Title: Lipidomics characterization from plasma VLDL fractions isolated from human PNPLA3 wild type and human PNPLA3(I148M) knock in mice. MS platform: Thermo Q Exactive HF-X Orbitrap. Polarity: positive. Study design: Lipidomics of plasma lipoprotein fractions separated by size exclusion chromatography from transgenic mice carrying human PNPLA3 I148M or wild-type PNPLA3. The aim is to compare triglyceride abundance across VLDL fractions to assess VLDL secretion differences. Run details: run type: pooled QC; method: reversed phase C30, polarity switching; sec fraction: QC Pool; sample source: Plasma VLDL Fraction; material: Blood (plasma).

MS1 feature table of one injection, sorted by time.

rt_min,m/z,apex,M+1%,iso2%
0.05,296.045,2.0e5,-,-
0.06,609.339,3.7e5,40,10
0.06,604.384,2.4e5,40,-
0.80,321.130,2.6e5,-,-
0.81,210.079,2.2e5,-,-
0.84,222.052,6.1e5,9,-
0.85,212.068,8.2e5,7,-
0.85,254.115,2.9e5,-,-
0.86,225.063,6.6e5,8,-
0.86,344.227,2.8e5,20,-
0.86,432.280,2.2e5,24,-
0.87,327.249,3.6e5,-,-
0.87,341.265,3.5e5,20,-
0.87,300.201,3.1e5,-,-
0.88,305.156,6.2e5,13,-
0.88,388.253,2.7e5,16,-
0.88,211.084,2.7e5,12,-
0.88,399.307,2.5e5,24,-
0.88,283.175,2.4e5,12,-
0.88,349.183,2.4e5,-,-
0.88,487.360,2.2e5,31,-
0.88,355.281,4.0e5,19,-
0.88,245.099,3.2e5,-,-
0.88,201.073,2.9e5,-,-
0.89,231.120,5.4e5,11,-
0.89,275.146,3.6e5,-,-
0.89,215.089,3.0e5,-,-
0.89,200.089,2.1e5,-,-
0.89,259.115,2.1e5,-,-
0.89,369.297,2.1e5,-,-
0.90,201.109,6.7e5,10,-
0.90,413.323,2.1e5,-,-
0.91,213.109,9.7e5,11,8
0.91,303.177,2.5e5,-,-
0.91,257.099,2.1e5,-,-
0.92,313.234,2.3e5,-,-
0.92,259.151,6.0e5,11,-
0.92,241.068,2.2e5,-,-
0.94,243.120,9.7e5,11,-
0.94,317.193,3.3e5,-,-
0.94,283.151,1.9e5,-,-
0.95,271.151,1.1e6,12,7
0.95,329.193,5.3e5,-,-
0.95,251.125,2.2e5,-,-
0.96,301.162,3.7e5,-,-
0.96,255.120,2.5e5,-,-
0.96,265.141,2.5e5,-,-
0.98,315.177,9.5e5,17,-
0.98,266.172,3.6e5,-,-
0.99,285.130,6.0e5,13,-
0.99,208.162,1.9e5,-,-
0.99,269.135,5.6e5,-,-
0.99,254.136,3.8e5,-,-
0.99,259.094,2.3e5,-,-
1.00,244.190,4.2e5,-,-
1.00,310.230,2.0e5,-,-
1.02,447.292,8.1e5,26,-
1.02,236.112,2.3e5,-,-
1.03,345.224,8.4e5,18,-
1.03,243.156,4.3e5,-,-
1.03,230.175,2.6e5,-,-
1.03,373.219,1.9e5,-,-
1.04,443.340,6.1e5,-,-
1.04,387.235,2.1e5,-,-
1.04,239.148,6.5e5,-,-
1.04,245.136,5.7e5,-,-
1.04,252.180,4.1e5,-,-
1.04,256.175,3.4e5,-,-
1.05,505.334,3.8e5,34,-
1.05,283.136,2.4e5,-,-
1.05,240.180,2.3e5,-,-
1.06,257.172,8.5e5,14,-
1.06,202.180,5.3e5,-,-
1.06,403.266,3.3e5,-,-
1.06,208.154,3.1e5,-,-
1.07,212.149,3.6e5,-,-
1.07,385.299,3.3e5,-,-
1.07,203.091,3.1e5,-,-
1.07,350.217,2.1e5,-,-
1.07,318.190,2.0e5,-,-
1.07,367.268,6.2e5,-,-
1.07,235.154,3.7e5,-,-
1.07,278.131,3.4e5,-,-
1.07,268.211,2.6e5,-,-
1.07,336.201,2.5e5,-,-
1.07,575.230,2.2e5,-,-
1.08,308.170,1.0e6,12,-
1.08,310.222,2.7e5,-,-
1.08,563.376,2.4e5,-,-
1.08,556.405,2.2e5,-,-
1.09,210.170,3.3e5,-,-
1.09,214.180,3.3e5,-,-
1.10,238.201,4.2e5,-,-
1.10,252.188,2.8e5,-,-
1.11,315.083,2.1e5,-,-
1.11,326.253,8.7e5,-,-
1.11,265.200,7.9e5,-,-
1.11,382.279,2.9e5,-,-
1.11,266.196,2.6e5,-,-
1.11,288.253,2.3e5,-,-
